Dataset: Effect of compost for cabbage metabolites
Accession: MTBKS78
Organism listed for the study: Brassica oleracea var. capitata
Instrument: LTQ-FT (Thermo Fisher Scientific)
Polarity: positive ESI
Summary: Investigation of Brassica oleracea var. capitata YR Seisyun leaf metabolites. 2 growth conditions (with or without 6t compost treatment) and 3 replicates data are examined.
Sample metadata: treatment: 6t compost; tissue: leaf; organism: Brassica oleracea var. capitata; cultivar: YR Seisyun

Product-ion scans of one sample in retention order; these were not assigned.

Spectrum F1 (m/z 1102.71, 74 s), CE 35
strong (>30%): 665.25 666.26 1084.62 647.25
medium (5-30%): 1044.39 648.39 485.27 1083.71 486.29 607.31 892.42 339.28 893.39 608.32 1043.37 971.47 989.44 633.39

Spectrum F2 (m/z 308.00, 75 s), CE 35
strong (>30%): 279.99 244.06 265.94
medium (5-30%): 202.00 245.18 209.08 175.07 208.10

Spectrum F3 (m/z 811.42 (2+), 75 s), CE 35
strong (>30%): 736.62 680.11
medium (5-30%): 788.05 1164.50 737.53 722.64 666.16 1165.56 1065.49 681.02 1221.64 793.24
weak (<5%): 1066.44 794.02 789.01 1222.55

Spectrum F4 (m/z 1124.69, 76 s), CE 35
strong (>30%): 1065.67 1066.65
medium (5-30%): 1106.66 1105.65 994.58 995.63

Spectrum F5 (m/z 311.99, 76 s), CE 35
strong (>30%): 284.02 246.13 270.08 248.09
medium (5-30%): 283.23 247.17 204.03 205.99 269.27 245.28 210.09 211.18 176.96 249.13

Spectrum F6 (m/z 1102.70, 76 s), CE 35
strong (>30%): 665.27
medium (5-30%): 647.32 485.32 1083.62 666.32 1084.61 1043.40 486.34 607.31 648.44 892.49 891.66 339.19 1044.48
weak (<5%): 504.27

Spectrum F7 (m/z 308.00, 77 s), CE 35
strong (>30%): 280.03 244.03 265.90
medium (5-30%): 202.04 245.04 209.07 175.12 208.11

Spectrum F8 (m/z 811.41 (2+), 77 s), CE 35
strong (>30%): 736.62 680.53
medium (5-30%): 679.79 737.40 788.17 1164.47 722.68 1165.57 666.17 1065.49 1221.49 793.13 1066.56
weak (<5%): 801.85 794.01 788.87 1222.53 728.15

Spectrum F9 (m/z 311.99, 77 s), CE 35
strong (>30%): 284.08 246.10 269.91 248.06
medium (5-30%): 204.01 247.05 283.14 205.97 211.15 249.11
weak (<5%): 177.11 210.15 209.26

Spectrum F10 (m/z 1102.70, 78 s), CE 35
strong (>30%): 665.25 666.30 647.26
medium (5-30%): 1084.63 1083.61 485.23 1043.45 648.32 486.24 1044.49 607.23 339.21 892.29 891.37
weak (<5%): 988.44 608.44

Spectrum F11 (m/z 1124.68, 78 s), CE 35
strong (>30%): 1065.69 1066.64
medium (5-30%): 1105.69 1106.69 994.61 995.70

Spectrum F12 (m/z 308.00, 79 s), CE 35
strong (>30%): 279.98 244.05 265.93
medium (5-30%): 201.98 245.09 209.16 175.08
weak (<5%): 208.10

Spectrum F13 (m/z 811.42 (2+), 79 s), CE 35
strong (>30%): 737.00 680.06 736.34 788.13
medium (5-30%): 1164.54 1165.56 723.04 665.81 666.48 1221.57 680.91 793.11 1065.45 801.76 793.90 1222.59 722.38 1066.56

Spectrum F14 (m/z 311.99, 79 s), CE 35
strong (>30%): 284.01 246.05 269.97 248.12
medium (5-30%): 204.06 247.08 206.04 210.01 211.11 283.17
weak (<5%): 177.07

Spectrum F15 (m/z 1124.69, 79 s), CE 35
strong (>30%): 1066.67 1065.71
medium (5-30%): 1106.68 1105.67 995.61 994.65
weak (<5%): 1096.71

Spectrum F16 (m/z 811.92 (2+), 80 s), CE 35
strong (>30%): 736.81 737.50 680.26
medium (5-30%): 788.60 681.01 1165.63 793.68 722.82 666.22 1164.58 802.20 1222.56 1166.63 728.10 723.62 1066.43
weak (<5%): 1065.53 666.89

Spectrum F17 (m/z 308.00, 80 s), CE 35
strong (>30%): 280.04 244.01 265.94
medium (5-30%): 201.99 245.12 209.11 175.07 208.05

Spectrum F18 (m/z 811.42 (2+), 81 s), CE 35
strong (>30%): 736.41 737.04 680.54 679.84 788.27
medium (5-30%): 1164.53 722.64 1165.59 793.23 666.58 1065.51 665.89 728.08 1221.59 1222.65 801.70 794.23 994.46

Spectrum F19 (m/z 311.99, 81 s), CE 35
strong (>30%): 284.04 246.05 269.90 248.00
medium (5-30%): 204.08 283.18 247.07 211.19 206.06 210.14 245.32 177.03
weak (<5%): 268.93 249.09

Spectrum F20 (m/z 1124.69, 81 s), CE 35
strong (>30%): 1066.66 1065.69
medium (5-30%): 1106.67 1105.67 994.59 995.67
weak (<5%): 1096.65

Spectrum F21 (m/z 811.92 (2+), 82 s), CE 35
strong (>30%): 736.82 737.52 680.31
medium (5-30%): 681.05 1165.58 723.05 788.37 666.61 789.06 793.63 1066.49 1164.57 1222.55 802.20 1166.55 728.11
weak (<5%): 995.52 794.47

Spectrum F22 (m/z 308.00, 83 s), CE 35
strong (>30%): 280.02 244.03 265.99
medium (5-30%): 202.07 245.08 175.08 209.19 208.10

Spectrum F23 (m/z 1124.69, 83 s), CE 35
strong (>30%): 1065.64 1066.64
medium (5-30%): 1105.66 1106.65 994.57 995.65
weak (<5%): 1095.60

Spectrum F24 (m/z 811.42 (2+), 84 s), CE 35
strong (>30%): 736.75 680.20
medium (5-30%): 788.50 737.63 680.81 1165.62 666.26 793.64 722.72 1164.58 1066.51 1222.54 1166.75 1065.50
weak (<5%): 1221.62 728.71 723.50 727.82

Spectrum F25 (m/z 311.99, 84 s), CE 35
strong (>30%): 284.06 246.04 269.97 248.06
medium (5-30%): 204.03 283.17 247.10 206.07 269.18 177.00
weak (<5%): 211.07 210.11 249.12

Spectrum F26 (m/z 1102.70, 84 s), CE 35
strong (>30%): 665.22 666.36 1084.66
medium (5-30%): 485.41 647.31 486.35 648.36 1044.60 1083.55 607.34 892.41 971.52 1043.33 339.24 608.36 891.39 632.45 746.34

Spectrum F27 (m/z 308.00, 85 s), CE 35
strong (>30%): 280.09 244.08 265.98
medium (5-30%): 202.01 245.14 175.06 209.21 208.14

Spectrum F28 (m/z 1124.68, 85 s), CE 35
strong (>30%): 1065.60 1066.62
medium (5-30%): 1105.70 1106.64 994.57 995.56

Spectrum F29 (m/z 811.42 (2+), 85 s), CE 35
strong (>30%): 736.66 680.19
medium (5-30%): 737.51 788.66 722.67 1165.54 1164.53 788.00 666.13 681.03 793.19 793.98 1065.66 1066.65 1221.56 1222.60 727.86 994.45

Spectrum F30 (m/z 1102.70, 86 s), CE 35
strong (>30%): 665.27
medium (5-30%): 666.36 485.30 647.30 1083.64 1084.62 1043.40 486.25 648.28 892.39 607.26 891.48 1044.56 970.45 339.29
weak (<5%): 504.26 391.31 971.50

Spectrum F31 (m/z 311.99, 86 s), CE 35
strong (>30%): 284.02 246.09 270.10
medium (5-30%): 248.08 203.94 283.16 247.07 206.12 245.23 269.24 211.10
weak (<5%): 210.10 177.15

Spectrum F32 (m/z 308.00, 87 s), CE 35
strong (>30%): 280.03 244.05 265.91
medium (5-30%): 202.02 245.09 209.09 175.12 208.10

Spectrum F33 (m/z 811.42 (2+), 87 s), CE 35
strong (>30%): 736.72 680.15
medium (5-30%): 737.62 788.33 666.23 1165.57 681.02 1164.57 723.00 1222.57 794.12 1221.55 1166.66 1066.56 1065.59 793.20 789.07
weak (<5%): 801.93

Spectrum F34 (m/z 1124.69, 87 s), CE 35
strong (>30%): 1065.65 1066.65
medium (5-30%): 1105.66 1106.65 994.65 995.73

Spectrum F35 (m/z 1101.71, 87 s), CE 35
strong (>30%): 665.22
medium (5-30%): 647.43 1083.66 1043.44 485.24 339.09 486.16 607.32 504.26
weak (<5%): 891.41 970.43 892.47

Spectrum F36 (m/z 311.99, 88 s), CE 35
strong (>30%): 283.97 246.05 269.95 248.06
medium (5-30%): 204.08 283.09 247.07 206.02 269.21 211.12 177.03 245.25 210.17
weak (<5%): 249.04 209.12

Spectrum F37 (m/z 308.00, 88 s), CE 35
strong (>30%): 280.00 244.05 265.96
medium (5-30%): 202.08 245.10 175.05 209.11 208.05

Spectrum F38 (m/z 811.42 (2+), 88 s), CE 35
strong (>30%): 736.62 680.52
medium (5-30%): 679.92 737.52 788.12 1164.59 722.67 1165.62 1065.56 1221.65 793.64 665.83 666.55 789.05
weak (<5%): 1066.58 994.65 723.68 1222.60

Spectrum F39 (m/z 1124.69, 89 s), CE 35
strong (>30%): 1065.67 1066.65
medium (5-30%): 1105.71 1106.65 994.62 995.69

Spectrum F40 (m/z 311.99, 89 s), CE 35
strong (>30%): 284.01 246.05 269.97
medium (5-30%): 248.05 203.98 247.08 283.08 206.08 177.12 269.08 245.21 210.10 211.11
weak (<5%): 209.11

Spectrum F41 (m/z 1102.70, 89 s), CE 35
strong (>30%): 665.25 666.35 1084.66 647.33
medium (5-30%): 486.22 485.23 1083.65 648.35 1044.48 892.43 1043.39 607.26 971.56 891.45 504.26 339.10 608.41
weak (<5%): 745.32

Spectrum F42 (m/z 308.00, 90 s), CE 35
strong (>30%): 280.09 244.03 265.90
medium (5-30%): 202.01 245.08 208.08 175.01 209.07

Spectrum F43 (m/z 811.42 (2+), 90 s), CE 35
strong (>30%): 736.62 680.11
medium (5-30%): 1164.54 737.41 722.69 666.07 788.52 787.89 1165.53 1221.60 793.66 681.03 1065.57
weak (<5%): 801.73 727.74 1066.57

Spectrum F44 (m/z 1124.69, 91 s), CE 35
strong (>30%): 1066.65 1065.69
medium (5-30%): 1106.63 1105.69 995.72 994.65

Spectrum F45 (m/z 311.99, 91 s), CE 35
strong (>30%): 284.01 246.02 269.92 248.08
medium (5-30%): 203.97 247.14 282.91 206.02 210.11 249.20 211.15
weak (<5%): 177.07

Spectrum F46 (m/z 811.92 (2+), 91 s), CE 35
strong (>30%): 737.03
medium (5-30%): 680.28 788.61 681.00 723.12 1165.57 666.19 738.01 794.09 1166.55 1164.65 1222.70
weak (<5%): 789.47

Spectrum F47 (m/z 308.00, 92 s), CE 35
strong (>30%): 279.96 244.06 265.94
medium (5-30%): 201.96 245.08 209.18 175.08 208.17

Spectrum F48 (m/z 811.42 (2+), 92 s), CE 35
strong (>30%): 736.98 680.14 736.34
medium (5-30%): 788.15 1164.55 1165.56 666.56 723.06 793.29 665.83 801.71 1065.53 680.99 722.37 1222.60 1221.58 1166.57 727.79

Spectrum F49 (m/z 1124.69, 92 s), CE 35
strong (>30%): 1066.66 1065.69
medium (5-30%): 1106.64 1105.70 995.70 994.56
weak (<5%): 1038.64 1095.73

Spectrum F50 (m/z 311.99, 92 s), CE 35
strong (>30%): 284.06 269.91 246.06
medium (5-30%): 248.07 203.95 247.09 283.13 206.11 211.09 249.02 177.08
weak (<5%): 210.11 245.14

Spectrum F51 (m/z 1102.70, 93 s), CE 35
strong (>30%): 665.25 666.25 647.31
medium (5-30%): 1084.59 485.29 1083.54 648.34 1043.36 486.29 892.41 607.36 1044.47 339.26 893.40 891.48 504.23
weak (<5%): 514.32 989.36

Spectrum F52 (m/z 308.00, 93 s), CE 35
strong (>30%): 280.08 244.05 265.96
medium (5-30%): 202.09 245.13 175.04 208.12 209.17

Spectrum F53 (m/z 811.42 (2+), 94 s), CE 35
strong (>30%): 736.64 680.10
medium (5-30%): 737.43 788.15 1164.52 1165.56 681.03 722.76 1065.51 793.50 665.82 1221.53 666.54 1066.50
weak (<5%): 1222.53 801.69 727.68

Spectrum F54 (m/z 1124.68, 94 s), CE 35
strong (>30%): 1065.67 1066.63
medium (5-30%): 1106.64 1105.70 994.61 995.64

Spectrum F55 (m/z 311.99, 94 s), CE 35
strong (>30%): 284.00 246.06 269.88 248.16
medium (5-30%): 203.96 283.07 247.10 206.00 177.12 211.04 245.19 210.09
weak (<5%): 209.18 249.15

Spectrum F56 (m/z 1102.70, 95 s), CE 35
strong (>30%): 665.29 666.35
medium (5-30%): 647.30 1083.60 485.29 1084.66 1043.45 486.29 607.27 892.39 1044.45 648.40 891.44 339.28
weak (<5%): 971.49 632.23

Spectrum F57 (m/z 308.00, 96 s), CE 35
strong (>30%): 280.00 244.06 266.00
medium (5-30%): 202.11 245.12 175.01 209.07 208.11

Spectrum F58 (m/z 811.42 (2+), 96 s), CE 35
strong (>30%): 736.65 680.10
medium (5-30%): 788.16 1164.50 737.51 722.64 1165.55 666.09 680.91 1065.50 794.00 793.20 1066.46 801.69 1221.57
weak (<5%): 994.57 727.74 723.42

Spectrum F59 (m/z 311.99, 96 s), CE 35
strong (>30%): 284.06 246.06 269.96 248.02
medium (5-30%): 203.98 283.17 247.06 206.05 210.19 245.22 211.21 269.21 177.06
weak (<5%): 249.15

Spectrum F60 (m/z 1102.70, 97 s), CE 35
strong (>30%): 665.31 666.29 647.25
medium (5-30%): 1084.67 485.30 1083.56 486.26 648.37 1044.48 892.37 1043.51 607.25 608.22 891.37 339.13 988.58
weak (<5%): 514.28 893.38
